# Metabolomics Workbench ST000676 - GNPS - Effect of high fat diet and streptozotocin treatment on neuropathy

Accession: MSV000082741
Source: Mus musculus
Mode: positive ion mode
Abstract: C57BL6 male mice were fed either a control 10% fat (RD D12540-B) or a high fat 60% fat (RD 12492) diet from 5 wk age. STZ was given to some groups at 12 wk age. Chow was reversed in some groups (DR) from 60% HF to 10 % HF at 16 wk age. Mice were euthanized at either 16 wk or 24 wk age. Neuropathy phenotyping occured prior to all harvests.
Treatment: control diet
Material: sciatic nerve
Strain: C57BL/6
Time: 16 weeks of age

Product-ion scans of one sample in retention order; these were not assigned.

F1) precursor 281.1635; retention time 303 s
121.0285 [5.0] | 122.0316 [4.3] | 123.0345 [4.2] | 149.0229 [63.1] | 150.0258 [74.9] | 151.0278 [100.0] | 205.0845 [4.1] | 206.0897 [10.5] | 207.0897 [17.0] | 281.1667 [28.3]

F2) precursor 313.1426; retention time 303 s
65.0405 [4.3] | 91.0558 [57.0] | 121.0312 [2.8] | 123.0817 [2.8] | 149.0234 [100.0] | 164.9501 [2.5] | 205.0848 [32.9] | 212.1006 [2.2] | 212.1315 [3.7] | 222.1203 [2.3] | 239.0686 [7.5] | 271.1750 [2.5] | 296.1793 [2.6] | 296.2288 [3.9] | 313.1454 [53.7]

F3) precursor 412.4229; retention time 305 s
59.0633 [12.7] | 88.1116 [1.7] | 95.0837 [1.5] | 109.0995 [1.0] | 119.0841 [0.8] | 199.1705 [1.0] | 284.3037 [0.9] | 297.2802 [1.3] | 301.1402 [1.9] | 302.1416 [1.3] | 338.3461 [4.6] | 346.3157 [1.0] | 359.3608 [1.1] | 363.3289 [2.8] | 368.1415 [1.1] | 371.1666 [1.4] | 377.3393 [1.2] | 377.3722 [1.8] | 394.3735 [1.2] | 395.3503 [1.8] | 395.3909 [34.0] | 412.4230 [100.0]

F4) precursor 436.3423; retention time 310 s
71.0878 [1.6] | 113.1312 [1.5] | 149.0231 [48.3] | 167.0313 [6.9] | 235.0619 [1.7] | 261.0384 [1.5] | 261.1444 [3.5] | 279.1574 [8.7] | 377.1212 [2.1] | 377.1389 [4.3] | 391.2838 [63.0] | 419.1748 [3.5] | 419.3084 [5.0] | 419.3250 [1.8] | 436.3412 [100.0]

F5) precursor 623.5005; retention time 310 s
119.0873 [4.9] | 120.0899 [2.3] | 239.2438 [1.3] | 438.1357 [1.1] | 454.1194 [1.0] | 493.1726 [1.6] | 494.1755 [2.1] | 510.1858 [1.4] | 511.1723 [1.6] | 511.1924 [3.9] | 545.2841 [1.1] | 550.2526 [2.1] | 550.2639 [2.0] | 563.2954 [1.6] | 567.2606 [1.9] | 592.1440 [1.2] | 606.2988 [1.8] | 606.3270 [6.3] | 606.3936 [1.5] | 606.4247 [19.9] | 621.5182 [1.8] | 623.4982 [100.0]

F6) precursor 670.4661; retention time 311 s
91.0568 [2.3] | 119.0843 [13.4] | 137.1266 [2.1] | 189.1626 [3.3] | 239.2350 [18.2] | 239.2443 [3.7] | 264.2651 [2.9] | 281.1389 [4.0] | 385.2925 [25.8] | 501.3579 [34.9] | 519.3700 [70.5] | 519.3988 [2.1] | 533.3958 [2.8] | 610.3822 [3.0] | 653.3854 [4.6] | 653.4429 [100.0] | 653.4769 [54.5]

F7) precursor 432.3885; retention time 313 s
89.0646 [1.2] | 119.0833 [2.3] | 135.0795 [1.1] | 177.1113 [1.1] | 265.2531 [2.5] | 281.1397 [0.6] | 344.2962 [13.1] | 358.3125 [0.9] | 361.3143 [0.9] | 361.3333 [0.9] | 415.1956 [1.7] | 415.2073 [1.4] | 415.2232 [1.5] | 415.2464 [3.1] | 415.3220 [0.5] | 415.3681 [10.9] | 432.3899 [100.0]

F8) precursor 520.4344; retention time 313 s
88.1137 [40.1] | 89.0593 [1.9] | 102.1268 [2.6] | 133.0894 [4.5] | 351.2891 [23.5] | 369.3006 [7.5] | 369.3541 [5.0] | 479.3546 [4.3] | 503.3151 [10.3] | 503.3867 [5.9] | 520.4343 [100.0]

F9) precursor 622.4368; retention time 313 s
119.0888 [17.0] | 149.0159 [8.7] | 223.0553 [24.1] | 224.0538 [11.6] | 271.1995 [9.8] | 272.2115 [9.9] | 279.1112 [12.0] | 327.0796 [34.6] | 336.1812 [17.5] | 413.2536 [7.3] | 415.1696 [7.3] | 453.1259 [31.8] | 454.1331 [29.3] | 509.1858 [40.4] | 510.1835 [100.0] | 539.2506 [13.9] | 565.2488 [19.9] | 566.2429 [46.9] | 605.3217 [8.8] | 605.4190 [39.1] | 605.4537 [43.2] | 620.3052 [11.9]

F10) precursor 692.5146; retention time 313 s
184.0708 [2.3] | 301.1397 [31.2] | 302.1427 [17.5] | 313.2708 [3.1] | 413.2655 [61.4] | 414.2654 [100.0] | 549.4879 [2.6] | 577.5207 [52.9] | 675.4741 [11.1] | 692.5113 [26.1]

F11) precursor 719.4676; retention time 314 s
125.0002 [2.2] | 163.1047 [4.3] | 184.0720 [46.8] | 185.0742 [3.2] | 186.0756 [2.7] | 219.1738 [27.0] | 282.2717 [7.9] | 301.1328 [11.0] | 340.2811 [4.9] | 441.2973 [28.8] | 496.2700 [3.0] | 496.2967 [4.5] | 604.4852 [4.9] | 604.5342 [99.2] | 616.4094 [13.3] | 616.4357 [5.0] | 697.5231 [5.3] | 702.4293 [16.3] | 702.4540 [34.1] | 702.5012 [8.0] | 702.5381 [5.3] | 719.4727 [100.0]

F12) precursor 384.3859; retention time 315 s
62.0621 [1.9] | 67.0547 [0.6] | 71.0868 [0.6] | 84.0809 [0.6] | 112.1132 [1.2] | 288.9391 [0.7] | 301.1275 [0.7] | 302.1425 [7.8] | 310.3087 [2.2] | 327.3511 [0.5] | 366.3232 [3.9] | 366.3382 [0.5] | 366.3701 [2.2] | 367.2501 [0.5] | 367.3620 [13.2] | 384.3853 [100.0]

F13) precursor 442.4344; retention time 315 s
59.0628 [59.2] | 88.1105 [9.4] | 102.1304 [8.5] | 375.3702 [9.7] | 384.3034 [24.6] | 384.3214 [6.6] | 407.3704 [23.7] | 425.3184 [6.9] | 425.3486 [32.8] | 425.4028 [34.6] | 442.4316 [100.0]

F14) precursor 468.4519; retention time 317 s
59.0637 [26.0] | 89.0596 [2.7] | 133.0904 [2.0] | 177.1169 [1.7] | 184.0717 [2.2] | 239.1505 [1.9] | 279.1610 [1.5] | 283.1718 [18.9] | 380.3962 [1.8] | 386.3057 [1.2] | 387.3925 [1.8] | 432.4469 [2.5] | 433.3366 [5.2] | 433.3854 [5.0] | 436.4197 [1.9] | 450.4342 [4.3] | 451.2568 [1.9] | 451.3474 [6.1] | 451.3847 [6.8] | 451.4157 [15.3] | 451.4459 [4.3] | 468.4540 [100.0]

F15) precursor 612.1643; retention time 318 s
184.0781 [2.1] | 207.0317 [12.4] | 223.0662 [31.1] | 265.0072 [2.1] | 266.9967 [6.2] | 280.1535 [1.8] | 281.0493 [72.6] | 297.0826 [67.4] | 299.0559 [7.6] | 355.0722 [77.8] | 371.0993 [6.2] | 373.0627 [3.5] | 373.0753 [3.4] | 456.9965 [3.4] | 459.0284 [1.7] | 487.0557 [6.0] | 487.0846 [2.3] | 595.1241 [20.9] | 595.1559 [7.8] | 595.3655 [1.9] | 612.1585 [100.0]

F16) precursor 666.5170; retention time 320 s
184.0733 [4.7] | 590.4443 [4.3] | 608.4600 [100.0] | 621.3380 [50.5] | 649.3345 [3.1] | 666.5186 [21.7]

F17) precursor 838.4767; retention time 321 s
184.0736 [1.1] | 339.2566 [0.5] | 339.2839 [1.5] | 576.5079 [0.9] | 620.3005 [1.1] | 649.5189 [17.6] | 651.5307 [0.8] | 652.5247 [1.8] | 653.5112 [1.8] | 653.5387 [3.2] | 653.5706 [1.5] | 779.5356 [0.5] | 779.6025 [1.9] | 780.5211 [1.3] | 782.4459 [1.2] | 820.6163 [1.0] | 821.5000 [0.8] | 821.5342 [4.1] | 821.5809 [0.8] | 835.8257 [0.8] | 838.4751 [100.0]

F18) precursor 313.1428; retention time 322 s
65.0394 [2.4] | 91.0556 [72.2] | 121.0254 [2.8] | 149.0231 [100.0] | 170.1184 [4.9] | 205.0881 [31.6] | 229.1472 [3.1] | 239.0664 [2.3] | 295.1977 [3.5] | 295.2220 [3.5] | 296.1952 [6.1] | 296.2490 [4.4] | 313.1425 [57.5]

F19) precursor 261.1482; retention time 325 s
56.9701 [4.7] | 98.9765 [100.0] | 99.9748 [15.7] | 99.9835 [4.7] | 117.0742 [3.4] | 139.9934 [7.4] | 140.0057 [48.3] | 140.9645 [11.2] | 140.9964 [11.2] | 141.0374 [18.7] | 158.9904 [15.8] | 159.0304 [39.6] | 160.0019 [11.9] | 160.0338 [17.9] | 216.1302 [4.6] | 226.1507 [18.9] | 243.1149 [34.3]

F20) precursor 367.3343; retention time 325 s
88.1125 [100.0] | 89.1151 [34.0] | 135.1148 [4.2] | 149.0224 [5.0] | 280.0970 [2.7] | 283.2890 [3.5] | 285.2934 [2.8] | 301.1388 [4.7] | 322.3070 [9.3] | 350.3496 [3.1] | 367.3375 [27.4]

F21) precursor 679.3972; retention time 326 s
59.0622 [6.1] | 184.0725 [100.0] | 185.0753 [19.3] | 621.3479 [2.3] | 677.3308 [2.3]

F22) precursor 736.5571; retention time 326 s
184.0733 [14.5] | 595.4683 [21.2] | 678.5036 [100.0]

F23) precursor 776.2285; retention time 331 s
184.0729 [1.8] | 221.0827 [1.0] | 223.0609 [3.3] | 266.9946 [2.8] | 281.0498 [10.1] | 297.0810 [4.2] | 341.0154 [9.7] | 355.0686 [22.8] | 371.1020 [29.3] | 389.1067 [2.4] | 415.0397 [2.0] | 429.0880 [10.9] | 445.1165 [15.3] | 503.1070 [10.1] | 503.1341 [1.2] | 519.1418 [2.0] | 593.4457 [1.1] | 717.4294 [2.4] | 725.1519 [0.9] | 741.1898 [15.2] | 773.8018 [3.2] | 776.2272 [100.0]

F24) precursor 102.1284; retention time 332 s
58.0683 [1.9] | 60.0467 [86.9] | 60.0831 [29.7] | 84.0831 [1.9] | 102.1277 [100.0]

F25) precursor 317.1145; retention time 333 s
102.0894 [2.8] | 146.0816 [1.4] | 256.9601 [16.3] | 258.2405 [2.7] | 282.2015 [2.8] | 282.2576 [3.3] | 300.1487 [3.9] | 300.2617 [4.9] | 317.1146 [100.0]

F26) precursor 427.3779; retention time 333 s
71.0876 [3.2] | 71.0935 [6.3] | 81.0718 [4.2] | 97.1009 [3.6] | 105.0315 [11.2] | 121.0969 [6.7] | 139.1141 [19.7] | 149.0977 [5.7] | 175.1528 [2.5] | 185.1151 [100.0] | 203.1294 [14.7] | 297.2463 [4.9] | 311.3059 [5.0] | 315.2546 [52.7] | 383.1776 [20.3] | 410.3592 [13.3] | 410.3948 [25.7] | 410.4363 [7.6] | 427.3722 [91.4]

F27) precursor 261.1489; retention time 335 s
98.9745 [100.0] | 140.0038 [24.9] | 140.9980 [18.8] | 159.0296 [33.2] | 160.0047 [46.7] | 160.0338 [60.0] | 200.0559 [14.9] | 201.0653 [37.4] | 220.0990 [23.5] | 226.1407 [35.7] | 243.1313 [24.7]

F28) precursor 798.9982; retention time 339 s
149.0212 [7.5] | 167.0300 [2.7] | 184.0713 [3.7] | 261.1466 [2.2] | 264.2543 [3.3] | 282.2814 [4.6] | 327.2906 [13.6] | 391.2735 [21.7] | 391.2939 [31.5] | 601.5061 [6.7] | 613.5201 [100.0] | 614.5282 [34.7] | 614.5482 [8.5] | 618.5679 [8.5] | 618.6136 [5.1] | 682.4669 [5.4] | 739.4608 [3.7] | 739.4885 [5.6] | 763.6079 [7.6] | 780.6431 [13.4] | 780.6838 [7.7]

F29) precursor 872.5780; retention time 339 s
88.1126 [7.7] | 89.0718 [4.4] | 184.0712 [10.3] | 219.1700 [2.3] | 611.5449 [12.4] | 612.5401 [100.0] | 687.6311 [9.9] | 806.5016 [3.5]

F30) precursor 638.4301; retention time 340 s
88.1126 [9.7] | 223.0523 [2.1] | 271.2067 [2.3] | 279.1148 [3.2] | 335.1750 [3.8] | 453.1227 [4.8] | 509.1840 [18.8] | 565.2461 [14.8] | 621.3076 [100.0] | 638.4276 [44.7]
